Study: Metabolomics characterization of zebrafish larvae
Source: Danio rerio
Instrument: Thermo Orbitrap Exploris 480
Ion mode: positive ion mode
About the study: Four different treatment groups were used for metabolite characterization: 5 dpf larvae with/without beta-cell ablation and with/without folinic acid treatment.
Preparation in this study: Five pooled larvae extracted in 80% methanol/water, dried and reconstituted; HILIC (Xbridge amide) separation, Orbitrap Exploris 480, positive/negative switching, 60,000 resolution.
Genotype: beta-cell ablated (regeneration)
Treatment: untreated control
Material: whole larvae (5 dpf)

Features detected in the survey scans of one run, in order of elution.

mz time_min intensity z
155.081 7.32 1.5e5 -
326.108 7.32 1.4e5 -
432.209 7.32 1.2e5 -
233.059 7.32 1.2e5 -
427.191 7.32 1.2e5 -
574.114 7.32 1.1e5 -
231.988 7.32 1.0e5 -
303.105 7.32 9.5e4 -
743.188 7.33 4.8e5 -
149.058 7.33 4.4e5 -
845.151 7.33 2.3e5 -
445.061 7.33 2.2e5 -
88.052 7.33 1.6e5 -
135.060 7.34 6.1e5 -
216.014 7.34 4.4e5 -
245.161 7.34 4.1e5 -
175.071 7.34 3.9e5 -
584.089 7.34 3.8e5 -
194.117 7.34 3.8e5 -
469.130 7.34 3.1e5 -
177.087 7.34 2.5e5 -
624.258 7.34 2.4e5 -
262.129 7.34 1.8e5 -
246.207 7.34 1.3e5 -
223.054 7.34 1.2e5 -
194.033 7.36 5.3e5 -
234.025 7.36 5.0e5 -
195.017 7.36 5.0e5 -
249.999 7.36 3.1e5 -
162.112 7.36 2.2e5 -
475.144 7.36 2.2e5 -
533.113 7.36 1.9e5 -
309.129 7.36 1.6e5 -
106.062 7.36 1.5e5 -
123.980 7.36 1.5e5 -
230.096 7.36 1.3e5 -
601.133 7.37 2.7e5 -
442.053 7.37 2.1e5 -
276.071 7.37 1.4e5 -
778.099 7.37 1.2e5 -
